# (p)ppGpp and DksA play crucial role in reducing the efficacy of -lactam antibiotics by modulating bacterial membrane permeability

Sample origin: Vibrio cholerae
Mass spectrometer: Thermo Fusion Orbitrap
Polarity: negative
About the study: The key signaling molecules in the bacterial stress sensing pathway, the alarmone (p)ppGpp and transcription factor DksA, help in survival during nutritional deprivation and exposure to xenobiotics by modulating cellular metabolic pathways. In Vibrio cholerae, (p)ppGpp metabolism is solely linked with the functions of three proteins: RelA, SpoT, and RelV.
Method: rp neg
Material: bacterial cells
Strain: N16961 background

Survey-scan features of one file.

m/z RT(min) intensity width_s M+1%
282.941 7.82 9.8e3 87 -
162.999 7.82 9.7e3 128 -
245.984 7.82 7.4e3 53 -
344.911 7.82 6.5e3 85 -
199.887 7.82 5.0e3 12 -
146.983 7.82 4.3e3 11 -
290.971 7.82 4.0e3 14 -
114.990 7.85 1.0e4 44 -
174.829 7.85 5.7e3 50 -
417.900 7.85 4.9e3 44 -
144.943 7.85 4.7e3 30 -
506.862 7.85 4.1e3 14 -
185.082 7.87 9.5e3 105 -
91.235 7.87 7.8e3 34 -
127.076 7.87 6.7e3 20 -
387.115 7.87 6.6e3 106 -
284.925 7.87 6.3e3 60 -
261.000 7.87 5.5e3 14 -
212.998 7.87 5.4e3 28 -
476.875 7.87 4.8e3 21 -
286.996 7.90 2.3e4 73 -
269.006 7.90 9.7e3 89 -
227.967 7.90 5.9e3 74 -
205.029 7.90 5.6e3 51 -
349.912 7.90 5.4e3 81 -
383.865 7.90 3.9e3 16 -
199.000 7.93 1.8e4 32 -
168.030 7.93 1.1e4 20 -
181.917 7.93 9.6e3 106 -
234.912 7.93 6.0e3 90 -
119.907 7.93 3.4e3 12 -
90.995 7.96 1.3e4 23 -
288.937 7.96 8.6e3 74 -
332.922 7.96 8.5e3 110 -
257.919 7.96 8.1e3 69 -
589.843 7.96 5.9e3 7 -
277.991 7.96 4.9e3 27 -
269.103 7.99 2.2e4 7 -
317.007 7.99 1.1e4 71 -
129.936 7.99 6.1e3 12 -
276.924 7.99 5.3e3 133 -
170.833 8.02 2.1e4 316 -
172.830 8.02 1.1e4 280 -
242.990 8.02 9.3e3 57 -
370.887 8.02 8.8e3 55 -
224.999 8.02 7.3e3 94 -
521.855 8.02 6.2e3 64 -
667.859 8.02 4.8e3 11 -
259.934 8.05 3.0e4 225 -
395.909 8.05 2.5e4 154 -
411.881 8.05 1.4e4 216 -
236.979 8.05 1.4e4 19 -
230.987 8.05 1.3e4 16 -
173.003 8.05 1.1e4 30 -
214.953 8.05 6.7e3 110 -
198.923 8.05 6.3e3 76 -
222.984 8.05 5.6e3 44 -
524.849 8.05 5.0e3 167 -
159.986 8.05 3.5e3 11 -
216.993 8.08 1.8e4 12 -
152.997 8.08 1.4e4 14 -
143.071 8.08 1.4e4 152 -
289.012 8.08 1.1e4 59 -
254.990 8.08 1.0e4 83 -
193.009 8.08 8.4e3 32 -
485.204 8.11 3.3e4 9 -
223.020 8.11 1.9e4 48 -
350.928 8.11 1.6e4 163 -
153.056 8.11 1.5e4 7 -
221.004 8.11 1.2e4 67 -
331.023 8.11 8.5e3 64 -
260.981 8.11 7.5e3 12 -
343.979 8.11 6.9e3 57 -
367.907 8.11 6.6e3 60 -
401.853 8.11 6.4e3 85 -
480.886 8.11 5.6e3 108 -
249.905 8.11 5.2e3 58 -
287.033 8.14 1.5e4 69 -
183.005 8.14 1.2e4 12 -
292.006 8.14 1.2e4 71 -
361.970 8.14 6.8e3 16 -
154.933 8.14 6.4e3 76 -
492.899 8.14 4.9e3 43 -
294.982 8.17 1.9e4 9 -
297.135 8.17 1.6e4 9 -
275.016 8.17 7.3e3 32 -
103.976 8.17 6.6e3 19 -
452.850 8.17 5.6e3 35 -
656.886 8.17 5.4e3 67 -
174.829 8.17 4.5e3 23 -
211.000 8.20 2.5e4 76 -
334.998 8.20 1.4e4 67 -
204.957 8.20 1.0e4 140 -
395.035 8.20 7.6e3 43 -
205.029 8.20 6.1e3 11 -
554.891 8.20 5.5e3 103 -
476.875 8.20 4.6e3 11 -
291.986 8.23 1.1e4 20 -
257.006 8.23 9.4e3 55 -
113.926 8.23 6.4e3 64 -
